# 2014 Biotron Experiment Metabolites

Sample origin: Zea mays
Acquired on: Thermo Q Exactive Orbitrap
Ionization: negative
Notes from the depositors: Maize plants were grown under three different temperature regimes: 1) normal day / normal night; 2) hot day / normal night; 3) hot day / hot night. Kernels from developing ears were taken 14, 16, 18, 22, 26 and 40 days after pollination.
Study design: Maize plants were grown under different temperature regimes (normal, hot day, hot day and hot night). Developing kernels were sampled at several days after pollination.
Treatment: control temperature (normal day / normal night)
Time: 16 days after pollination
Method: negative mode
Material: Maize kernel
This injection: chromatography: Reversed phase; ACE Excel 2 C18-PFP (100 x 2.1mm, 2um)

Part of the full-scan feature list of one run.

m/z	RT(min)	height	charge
113.9889	0.54	1.9e5	-
226.9273	0.54	8.8e4	-
222.9189	0.54	5.6e4	-
238.8909	0.55	1.4e5	-
334.9094	0.55	1.2e5	-
376.9019	0.55	6.0e4	-
302.8975	0.55	5.8e4	-
201.9688	0.55	5.0e4	-
204.9022	0.55	4.1e4	-
142.9463	0.55	3.3e4	-
142.9749	0.55	2.9e4	-
180.9230	0.55	2.5e4	-
112.9545	0.55	2.5e4	-
398.7952	0.55	2.2e4	-
312.9434	0.57	2.0e5	-
306.9247	0.57	1.3e5	1
188.9140	0.57	1.3e5	-
232.9024	0.57	7.0e4	-
118.9987	0.57	6.9e4	-
284.9168	0.57	4.8e4	-
150.9628	0.57	4.6e4	-
418.9034	0.57	4.2e4	-
440.8882	0.57	3.7e4	-
148.9435	0.57	3.7e4	-
216.9285	0.57	3.5e4	-
370.8846	0.57	3.4e4	-
202.9416	0.57	3.4e4	-
322.8969	0.57	2.9e4	-
222.9468	0.57	2.8e4	-
218.9457	0.58	1.9e5	-
84.9903	0.58	1.4e5	-
308.9134	0.58	1.3e5	-
208.9465	0.58	7.2e4	-
198.9179	0.58	6.7e4	-
256.9011	0.58	5.0e4	-
246.9444	0.59	1.7e5	-
224.9622	0.59	1.3e5	-
196.9202	0.59	1.3e5	-
262.9354	0.59	8.7e4	-
152.9582	0.59	8.6e4	-
170.9215	0.59	6.3e4	-
189.8889	0.59	4.0e4	-
254.8838	0.59	2.6e4	-
220.9395	0.60	1.3e5	-
372.9018	0.60	6.7e4	-
162.8389	0.62	1.7e5	-
268.9531	0.62	1.0e5	-
336.9405	0.62	4.7e4	-
362.9394	0.63	2.3e5	1
174.8285	0.63	2.3e5	-
160.8418	0.63	1.8e5	-
170.8705	0.63	1.7e5	-
286.9186	0.63	1.3e5	1
126.8810	0.63	1.1e5	-
232.9319	0.63	1.1e5	-
172.8674	0.63	1.0e5	-
268.9405	0.63	8.1e4	-
218.9343	0.63	7.4e4	-
240.9597	0.63	6.9e4	-
222.9344	0.63	6.8e4	-
380.9041	0.63	5.3e4	-
152.9446	0.63	3.8e4	-
238.9642	0.63	3.5e4	-
266.9582	0.63	3.3e4	-
332.9148	0.63	3.1e4	-
122.9521	0.63	2.3e4	-
136.8723	0.64	3.0e5	-
210.9503	0.64	2.8e5	-
338.9314	0.64	2.5e5	1
134.8753	0.64	2.4e5	-
180.8618	0.64	2.4e5	-
178.8645	0.64	2.1e5	-
182.8599	0.64	1.4e5	-
138.8699	0.64	1.3e5	-
164.9442	0.64	9.8e4	-
120.9550	0.64	7.6e4	-
406.9178	0.64	7.3e4	-
336.9139	0.64	5.9e4	-
192.9394	0.64	5.5e4	-
140.8680	0.64	5.3e4	-
419.8899	0.64	5.0e4	-
184.8572	0.64	4.7e4	-
400.9013	0.64	4.5e4	-
352.8944	0.64	4.4e4	-
244.9108	0.64	4.2e4	-
212.9471	0.64	4.0e4	-
129.9365	0.64	3.3e4	-
104.9595	0.64	2.9e4	-
186.9726	0.64	2.2e4	-
322.9402	0.65	3.2e5	-
427.9351	0.65	1.8e5	-
522.9159	0.65	1.6e5	1
314.9481	0.65	1.6e5	1
278.9238	0.65	1.5e5	1
376.9120	0.65	1.3e5	-
312.9166	0.65	1.2e5	1
312.9508	0.65	1.1e5	-
452.9109	0.65	1.0e5	1
236.9312	0.65	9.9e4	-
418.8877	0.65	9.8e4	-
324.9394	0.65	8.9e4	-
155.9789	0.65	6.9e4	-
391.9353	0.65	5.7e4	-
175.9688	0.65	4.6e4	-
612.8867	0.65	4.3e4	-
173.9264	0.65	4.1e4	-
268.9265	0.65	3.9e4	-
211.9506	0.65	3.8e4	-
252.9019	0.65	2.7e4	-
266.9102	0.65	2.5e4	-
384.9227	0.66	3.0e5	-
542.9115	0.66	2.8e5	1
540.9150	0.66	2.4e5	-
476.9212	0.66	2.0e5	1
358.9443	0.66	1.9e5	-
361.9411	0.66	1.8e5	-
541.9129	0.66	1.5e5	-
314.9319	0.66	1.5e5	1
385.9245	0.66	1.4e5	-
266.9232	0.66	1.2e5	-
234.9362	0.66	1.2e5	-
302.8744	0.66	1.0e5	-
102.9883	0.66	9.8e4	-
590.8998	0.66	9.6e4	-
359.9464	0.66	9.0e4	-
494.9118	0.66	8.9e4	-
382.9063	0.66	8.0e4	-
128.9677	0.66	7.6e4	-
86.9932	0.66	6.7e4	-
159.1849	0.66	6.4e4	-
202.9690	0.66	6.2e4	-
249.9590	0.66	4.8e4	-
658.8897	0.66	4.1e4	-
566.8909	0.66	3.5e4	-
312.9018	0.67	2.7e5	-
470.9040	0.67	2.6e5	-
314.8996	0.67	2.4e5	-
284.9077	0.67	1.8e5	-
144.9040	0.67	1.5e5	-
316.8976	0.67	1.4e5	-
70.9979	0.67	1.4e5	-
538.8895	0.67	1.3e5	-
286.9048	0.67	1.2e5	-
146.9010	0.67	1.2e5	-
188.8933	0.67	1.0e5	-
288.9031	0.67	8.4e4	-
190.8902	0.67	7.7e4	-
276.9129	0.67	7.1e4	-
303.9126	0.67	7.1e4	-
148.8990	0.67	6.9e4	-
468.8834	0.67	5.5e4	-
158.7694	0.67	5.5e4	-
192.8892	0.67	2.4e4	-
154.9327	0.69	3.3e5	-
240.9245	0.69	3.1e5	-
150.9831	0.69	2.9e5	-
198.9223	0.69	2.2e5	-
259.0778	0.69	1.8e5	-
156.9300	0.69	1.8e5	-
200.9193	0.69	1.5e5	-
110.9428	0.69	1.4e5	-
202.9181	0.69	1.1e5	-
112.9395	0.69	8.6e4	-
189.9318	0.69	5.7e4	-
746.7096	0.70	2.6e5	-
258.9176	0.70	1.2e5	-
800.6457	0.71	3.3e5	-
718.6869	0.71	3.1e5	-
616.7510	0.71	2.3e5	-
182.9186	0.71	2.3e5	-
802.6478	0.71	2.2e5	-
98.9555	0.71	2.1e5	-
164.9347	0.71	1.8e5	-
500.7855	0.71	1.5e5	-
366.8664	0.71	1.5e5	-
282.9062	0.71	1.5e5	-
294.8655	0.71	1.4e5	-
534.7902	0.71	1.3e5	-
378.8278	0.71	1.2e5	-
224.9109	0.71	1.1e5	-
668.7063	0.71	9.9e4	-
210.9402	0.71	8.4e4	-
198.9449	0.71	2.8e4	-
384.8386	0.72	1.2e5	-
468.7999	0.72	9.2e4	-
800.7431	0.72	8.7e4	-
273.0015	0.72	8.1e4	-
304.8482	0.73	3.2e5	-
548.8612	0.73	3.1e5	-
266.8898	0.73	3.1e5	-
478.9174	0.73	2.9e5	-
370.8354	0.73	2.8e5	-
145.0981	0.73	2.7e5	-
286.8748	0.73	2.6e5	-
229.0591	0.73	2.5e5	-
510.9043	0.73	2.2e5	-
600.8307	0.73	2.0e5	-
632.8179	0.73	2.0e5	-
516.8706	0.73	1.4e5	-
248.9063	0.73	1.2e5	-
330.8431	0.73	1.2e5	-
428.9444	0.73	1.2e5	-
550.8573	0.73	1.1e5	-
512.9031	0.73	9.0e4	-
294.9111	0.73	7.9e4	-
218.8872	0.73	7.2e4	-
532.8831	0.73	5.9e4	-
288.8504	0.74	2.9e5	-
248.9178	0.74	1.7e5	-
402.8226	0.74	1.3e5	-
356.0864	0.74	1.0e5	-
140.0115	0.76	2.5e5	-
189.9948	0.76	2.5e5	-
254.9672	0.76	1.8e5	-
205.9623	0.77	3.1e5	-
224.9205	0.77	3.0e5	-
430.0170	0.77	3.0e5	-
530.8868	0.77	2.8e5	-
332.9544	0.77	2.6e5	-
320.9185	0.77	2.3e5	-
132.9462	0.77	2.1e5	-
519.0506	0.77	1.7e5	-
234.8998	0.77	1.4e5	-
80.9743	0.77	1.3e5	-
339.9959	0.77	1.2e5	-
306.9398	0.77	1.1e5	-
72.0083	0.77	1.0e5	-
213.0489	0.78	2.8e5	-
492.9313	0.78	2.4e5	-
222.0616	0.78	2.3e5	-
309.0231	0.78	2.2e5	-
211.0826	0.78	2.0e5	-
275.0542	0.79	3.3e5	-
239.0766	0.79	3.3e5	-
232.8927	0.79	3.2e5	-
412.9661	0.79	2.9e5	-
421.0741	0.79	2.7e5	-
319.0429	0.79	2.1e5	-
175.0244	0.79	1.2e5	-
261.0387	0.79	1.1e5	-
241.0114	0.80	3.3e5	-
253.0562	0.80	1.3e5	-
178.0483	0.81	3.0e5	-
308.0984	0.81	2.8e5	-
168.9905	0.81	1.6e5	-
221.9756	0.81	1.6e5	-
199.0009	0.81	1.5e5	-
345.1041	0.82	3.4e5	-
117.0193	0.82	3.1e5	-
214.0207	0.82	2.7e5	-
338.9876	0.82	2.4e5	-
317.0551	0.82	2.4e5	-
185.0217	0.83	3.3e5	-
416.1407	0.83	2.6e5	-
115.0399	0.83	2.5e5	-
168.0274	0.83	2.3e5	-
267.0347	0.83	1.7e5	-
116.9827	0.84	3.2e5	-
107.0347	0.84	1.5e5	-
103.0398	0.84	6.9e4	-
176.0562	0.85	1.9e5	-
141.0195	0.85	1.8e5	-
260.0879	0.85	1.7e5	-
127.0399	0.85	1.4e5	-
99.0083	0.86	2.4e5	-
966.7486	0.87	2.7e5	-
203.0198	0.87	2.5e5	-
564.0617	0.87	1.9e5	-
165.0765	0.87	8.3e4	-
636.1550	0.88	3.2e5	-
322.0449	0.88	2.4e5	-
96.9656	0.88	2.2e5	-
815.2701	0.88	2.0e5	-
177.0338	0.88	1.9e5	-
606.0744	0.88	1.8e5	-
160.0614	0.88	1.8e5	-
236.0773	0.88	1.1e5	-
371.1175	0.89	3.1e5	-
173.0928	0.89	6.4e4	-
751.2081	0.90	2.8e5	1
463.0452	0.90	2.5e5	-
193.0712	0.90	2.4e5	-
409.0967	0.90	1.9e5	-
112.0151	0.90	1.3e5	-
103.0031	0.90	1.2e5	-
128.0103	0.90	1.2e5	-
211.0820	0.90	1.1e5	-
154.9741	0.90	6.4e4	-
219.0149	0.90	5.2e4	-
421.0067	0.91	3.2e5	-
703.0982	0.91	3.2e5	-
78.9582	0.91	3.0e5	-
287.0983	0.91	2.3e5	-
100.0038	0.91	2.1e5	-
228.0643	0.91	1.7e5	-
203.1035	0.91	1.7e5	-
159.0774	0.91	1.6e5	-
610.0785	0.91	1.6e5	-
98.0243	0.91	1.6e5	-
512.1013	0.91	1.5e5	-
532.1357	0.91	1.0e5	-
139.0035	0.91	9.8e4	-
127.0038	0.91	3.9e4	-
300.1297	0.93	3.2e5	-
295.0654	0.93	2.8e5	-
327.1394	0.93	2.8e5	-
180.9310	0.93	2.7e5	-
819.1528	0.93	2.7e5	-
174.9557	0.93	2.7e5	-
164.9569	0.93	2.2e5	-
299.0984	0.93	1.9e5	-
230.0075	0.93	1.7e5	-
154.0621	0.93	1.5e5	-
150.0487	0.93	1.5e5	-
496.1803	0.93	1.5e5	-
342.9828	0.93	1.4e5	-
229.0227	0.93	1.2e5	-
687.1250	0.93	1.2e5	-
281.0873	0.93	1.2e5	-
722.2057	0.93	1.1e5	-
122.0245	0.93	1.1e5	-
180.9734	0.93	1.1e5	-
119.0542	0.93	1.1e5	-
327.0094	0.93	1.0e5	-
166.0435	0.93	9.2e4	-
239.0764	0.93	4.9e4	-
349.0725	0.93	4.9e4	-
868.2362	0.94	2.4e5	-
189.0040	0.94	2.3e5	-
286.1133	0.94	2.2e5	-
326.1092	0.94	1.9e5	-
347.0762	0.94	1.8e5	-
575.0192	0.94	1.7e5	-
112.0402	0.94	1.5e5	-
244.0222	0.94	1.5e5	-
803.1743	0.94	1.3e5	-
373.1359	0.94	1.3e5	-
257.0883	0.94	1.2e5	-
172.0618	0.94	1.1e5	-
328.1251	0.94	1.1e5	-
528.1644	0.94	1.0e5	-
418.1286	0.94	1.0e5	-
213.0491	0.94	9.4e4	-
594.1049	0.94	9.3e4	-
147.0431	0.94	7.0e4	-
510.1430	0.95	3.2e5	-
505.1752	0.95	2.2e5	-
445.0718	0.95	2.1e5	-
797.2165	0.95	1.1e5	-
300.0496	0.95	1.0e5	-
113.9887	0.95	7.1e4	-
200.0174	0.95	4.7e4	-
194.9459	0.96	2.5e5	-
409.0739	0.96	1.6e5	-
214.0331	0.96	1.3e5	-
318.1309	0.96	1.2e5	-
262.0560	0.96	9.2e4	-
537.0640	0.97	2.6e5	-
943.2519	0.97	2.1e5	-
323.0777	0.97	1.9e5	-
175.0354	0.97	1.4e5	-
289.0325	0.97	1.3e5	-
134.0471	0.97	1.0e5	-
261.0269	0.97	5.7e4	-
164.9477	0.97	4.7e4	-
776.6981	0.97	4.4e4	-
78.9582	0.98	2.8e5	-
268.9472	0.98	2.0e5	-
321.0630	0.98	1.9e5	-
356.9988	0.98	1.7e5	-
559.0416	0.98	1.6e5	-
855.1982	0.99	3.0e5	-
611.0603	0.99	2.9e5	-
116.0719	0.99	2.4e5	-
514.1253	0.99	1.2e5	-
216.9756	0.99	1.1e5	-
516.1588	0.99	1.1e5	-
404.9997	0.99	7.3e4	-
288.0327	0.99	4.7e4	-
230.9910	1.00	3.3e5	-
393.0430	1.00	3.1e5	-
669.0888	1.00	1.8e5	-
319.0075	1.00	6.4e4	-
529.1504	1.03	2.0e5	-
267.0347	1.03	1.6e5	-
745.1126	1.03	1.4e5	-
624.1370	1.04	2.1e5	-
146.0519	1.04	6.1e4	-
767.0973	1.04	4.7e4	-
182.0462	1.06	1.0e5	-
98.9555	1.06	4.9e4	-
302.0491	1.07	1.9e5	-
98.0243	1.07	1.3e5	-
606.0745	1.07	1.3e5	-
193.0237	1.07	1.3e5	-
273.0019	1.07	8.8e4	-
579.0286	1.08	2.4e5	-
161.0060	1.08	1.8e5	-
478.1378	1.08	1.5e5	-
347.0032	1.08	1.3e5	-
